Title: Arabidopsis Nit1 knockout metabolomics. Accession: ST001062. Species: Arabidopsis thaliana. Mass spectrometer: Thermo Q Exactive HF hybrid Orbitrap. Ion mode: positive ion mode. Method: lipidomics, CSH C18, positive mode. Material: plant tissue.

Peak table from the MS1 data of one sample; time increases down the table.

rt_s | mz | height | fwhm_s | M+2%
198 | 335.2586 | 8.8e5 | 3 | -
198 | 609.4522 | 6.4e5 | 3 | -
198 | 420.2903 | 5.9e5 | 2 | -
198 | 336.3263 | 1.2e6 | 2 | -
198 | 449.2857 | 7.2e5 | 2 | -
198 | 567.4205 | 2.1e6 | 2 | 12
198 | 262.2532 | 1.3e6 | 2 | -
199 | 819.4430 | 3.4e6 | 2 | 41
199 | 817.4712 | 2.3e6 | 2 | -
199 | 814.4826 | 1.2e6 | 1 | -
199 | 783.4663 | 1.1e6 | 5 | -
200 | 141.0006 | 3.5e6 | 12 | -
200 | 407.3138 | 2.0e6 | 2 | -
200 | 441.7967 | 5.4e5 | 4 | -
200 | 730.4666 | 1.5e6 | 2 | -
200 | 628.1958 | 1.4e6 | 2 | -
200 | 882.5870 | 1.3e6 | 3 | 13
200 | 629.1965 | 9.6e5 | 2 | -
200 | 630.1940 | 6.4e5 | 2 | -
201 | 843.5242 | 4.1e6 | 3 | 12
201 | 838.5683 | 1.7e6 | 3 | 18
201 | 788.5444 | 1.0e6 | 2 | -
201 | 826.5230 | 5.2e5 | 3 | -
201 | 479.3526 | 1.9e6 | 2 | -
202 | 324.2173 | 3.3e6 | 8 | -
202 | 401.3419 | 2.0e6 | 2 | -
202 | 413.3418 | 1.9e6 | 2 | -
202 | 312.3265 | 1.4e6 | 2 | -
202 | 519.3451 | 6.5e5 | 2 | -
202 | 1007.5557 | 6.2e5 | 2 | -
202 | 301.1414 | 3.7e6 | 7 | -
202 | 785.4819 | 1.6e6 | 3 | -
202 | 814.5192 | 8.0e5 | 3 | -
203 | 325.2208 | 6.6e5 | 8 | -
203 | 427.7994 | 5.3e5 | 3 | -
203 | 854.5921 | 2.9e6 | 3 | 17
204 | 840.5398 | 1.4e6 | 3 | 17
204 | 214.0803 | 1.2e6 | 8 | -
204 | 876.5734 | 5.6e5 | 3 | -
204 | 765.4561 | 8.0e5 | 3 | -
204 | 820.5483 | 6.0e5 | 7 | -
204 | 681.4959 | 5.8e5 | 2 | -
204 | 815.5642 | 5.5e5 | 3 | -
205 | 846.5142 | 1.0e6 | 2 | -
205 | 776.5087 | 9.2e5 | 2 | -
205 | 583.4157 | 9.0e5 | 3 | -
205 | 366.2643 | 8.4e5 | 35 | -
205 | 659.4825 | 7.5e5 | 2 | -
205 | 851.4698 | 7.1e5 | 2 | -
205 | 830.5101 | 9.3e5 | 2 | 28
206 | 772.5495 | 4.7e6 | 5 | -
206 | 637.4685 | 7.8e5 | 1 | -
206 | 442.8046 | 7.7e5 | 2 | -
206 | 434.8065 | 5.9e5 | 3 | -
206 | 533.4145 | 4.9e6 | 2 | 10
206 | 459.3623 | 4.6e6 | 2 | -
206 | 591.4175 | 4.3e6 | 3 | -
206 | 137.8536 | 4.3e6 | 2 | -
206 | 796.5496 | 4.0e6 | 2 | -
206 | 137.8570 | 3.0e6 | 2 | -
206 | 876.1337 | 3.0e6 | 2 | -
206 | 549.4106 | 3.0e6 | 3 | -
206 | 784.5578 | 3.0e6 | 2 | -
206 | 345.2581 | 2.7e6 | 3 | -
206 | 307.2422 | 2.4e6 | 3 | -
206 | 788.5443 | 2.4e6 | 3 | -
206 | 850.5965 | 2.1e6 | 3 | -
206 | 138.1043 | 1.9e6 | 2 | -
206 | 429.3157 | 1.6e6 | 3 | -
206 | 587.4669 | 1.5e6 | 2 | -
206 | 876.6354 | 1.4e6 | 2 | -
206 | 138.1078 | 1.4e6 | 2 | -
206 | 209.0810 | 1.3e6 | 3 | -
206 | 822.5660 | 1.3e6 | 4 | -
206 | 1119.8547 | 1.3e6 | 2 | 31
206 | 175.1483 | 1.3e6 | 2 | -
206 | 471.3623 | 1.1e6 | 2 | -
206 | 191.0704 | 1.1e6 | 3 | -
206 | 193.1588 | 9.2e5 | 2 | -
206 | 730.4674 | 9.1e5 | 1 | -
206 | 333.2577 | 8.8e5 | 1 | -
206 | 411.3048 | 8.0e5 | 1 | -
206 | 135.1169 | 8.0e5 | 2 | -
206 | 615.4579 | 7.8e5 | 2 | -
206 | 133.1012 | 7.7e5 | 2 | -
206 | 145.1013 | 6.8e5 | 2 | -
206 | 141.0699 | 6.6e5 | 1 | -
206 | 605.4788 | 6.5e5 | 1 | -
206 | 551.6616 | 5.8e5 | 1 | -
206 | 275.7124 | 5.3e5 | 1 | -
206 | 138.3553 | 5.0e5 | 1 | -
207 | 492.4046 | 2.6e6 | 3 | -
207 | 167.0339 | 2.2e6 | 2 | -
207 | 121.0286 | 1.5e6 | 2 | -
207 | 261.1486 | 1.2e6 | 2 | -
207 | 627.4805 | 1.1e6 | 2 | -
207 | 128.0621 | 7.4e5 | 2 | -
207 | 411.7863 | 6.6e5 | 7 | -
207 | 1160.8486 | 6.4e5 | 2 | -
207 | 321.2578 | 6.1e5 | 2 | -
207 | 242.1209 | 6.0e5 | 34 | -
207 | 489.3735 | 5.4e5 | 1 | -
207 | 435.3222 | 9.5e5 | 3 | -
208 | 812.5447 | 3.1e6 | 3 | -
208 | 794.5325 | 1.7e6 | 4 | -
208 | 834.5264 | 1.1e6 | 2 | -
208 | 593.4429 | 8.0e5 | 2 | -
208 | 464.3737 | 7.3e5 | 3 | -
208 | 969.5749 | 5.1e5 | 2 | -
208 | 953.5819 | 1.1e6 | 4 | -
208 | 787.4980 | 1.1e6 | 2 | -
208 | 792.5186 | 5.4e5 | 3 | -
208 | 458.4208 | 1.9e6 | 2 | -
208 | 424.7942 | 1.4e6 | 5 | -
208 | 259.1908 | 1.3e6 | 2 | -
208 | 571.4287 | 7.5e5 | 2 | -
208 | 951.5665 | 5.0e5 | 4 | -
209 | 770.5340 | 3.9e6 | 3 | -
209 | 883.4630 | 8.5e5 | 3 | -
209 | 627.4620 | 6.2e5 | 2 | -
209 | 824.5431 | 6.1e5 | 2 | -
209 | 456.3693 | 5.6e5 | 2 | -
209 | 861.4805 | 3.7e6 | 3 | 18
209 | 848.5815 | 3.0e6 | 3 | -
209 | 798.5644 | 2.7e6 | 8 | -
209 | 806.5386 | 2.7e6 | 5 | -
209 | 782.5413 | 2.5e6 | 2 | 23
209 | 236.1679 | 1.9e6 | 57 | -
209 | 550.4170 | 1.2e6 | 2 | -
209 | 826.5667 | 8.1e5 | 2 | -
209 | 836.5860 | 7.6e5 | 3 | -
209 | 486.4313 | 7.4e5 | 3 | -
209 | 762.5185 | 6.5e5 | 2 | -
209 | 549.9180 | 6.3e5 | 2 | -
209 | 884.5564 | 5.3e5 | 2 | -
209 | 780.5212 | 4.9e5 | 3 | -
210 | 855.5035 | 3.4e6 | 3 | -
210 | 712.4923 | 9.5e5 | 2 | -
210 | 754.5025 | 7.5e5 | 4 | -
210 | 214.1273 | 5.7e5 | 2 | -
210 | 381.3519 | 5.4e5 | 2 | -
210 | 900.5623 | 5.0e5 | 2 | -
210 | 584.4222 | 1.5e6 | 3 | -
210 | 613.4835 | 1.4e6 | 3 | 26
210 | 877.4863 | 1.2e6 | 3 | -
210 | 814.5609 | 1.1e6 | 3 | -
210 | 527.4035 | 8.8e5 | 2 | -
210 | 421.7810 | 7.9e5 | 3 | -
210 | 775.5351 | 7.7e5 | 2 | -
210 | 443.3888 | 6.9e5 | 2 | -
210 | 413.7836 | 6.3e5 | 3 | -
210 | 774.5655 | 4.7e6 | 2 | 12
210 | 796.5497 | 3.4e6 | 3 | -
210 | 824.5824 | 6.0e5 | 3 | -
211 | 782.4995 | 3.4e6 | 2 | 11
211 | 557.4210 | 3.3e6 | 3 | -
211 | 764.5326 | 3.1e6 | 2 | 13
211 | 815.5282 | 1.8e6 | 2 | -
211 | 593.4578 | 1.3e6 | 3 | -
211 | 298.3109 | 1.3e6 | 2 | -
211 | 306.2795 | 1.0e6 | 2 | -
211 | 477.4100 | 9.8e5 | 2 | -
211 | 783.5685 | 7.5e5 | 2 | -
211 | 765.4735 | 6.8e5 | 2 | -
211 | 720.4983 | 6.5e5 | 2 | -
211 | 763.5157 | 6.0e5 | 2 | -
211 | 307.2272 | 5.6e5 | 2 | -
211 | 760.4898 | 4.6e6 | 2 | 11
211 | 832.5712 | 2.6e6 | 2 | 16
211 | 335.2585 | 1.3e6 | 2 | -
211 | 337.2742 | 1.2e6 | 2 | -
211 | 304.2639 | 1.1e6 | 2 | -
211 | 787.4534 | 8.3e5 | 2 | -
211 | 755.5363 | 7.2e5 | 3 | -
211 | 757.4301 | 5.2e5 | 2 | -
211 | 258.0979 | 4.9e5 | 24 | -
212 | 415.3575 | 4.7e6 | 2 | 5
212 | 813.5134 | 3.1e6 | 3 | -
212 | 312.3264 | 9.9e5 | 2 | -
212 | 403.7707 | 6.7e5 | 4 | -
212 | 368.4256 | 5.4e5 | 2 | -
212 | 301.1412 | 2.7e6 | 3 | -
212 | 413.2665 | 2.1e6 | 3 | -
212 | 780.4820 | 6.5e5 | 2 | -
212 | 728.4880 | 5.2e5 | 3 | -
213 | 847.4744 | 3.1e6 | 2 | 36
213 | 884.6025 | 1.9e6 | 4 | 16
213 | 479.3738 | 9.7e5 | 3 | -
213 | 187.6235 | 6.8e5 | 2 | -
214 | 141.0006 | 3.6e6 | 6 | -
214 | 842.5178 | 1.7e6 | 2 | 47
214 | 214.0803 | 9.3e5 | 6 | -
214 | 216.0948 | 8.5e5 | 26 | -
214 | 409.3793 | 6.4e5 | 2 | -
214 | 231.6420 | 2.1e6 | 2 | -
214 | 954.6161 | 2.0e6 | 3 | 19
214 | 335.2584 | 1.7e6 | 2 | -
214 | 231.6494 | 1.3e6 | 2 | -
214 | 307.2271 | 1.1e6 | 2 | -
214 | 231.8926 | 1.1e6 | 2 | -
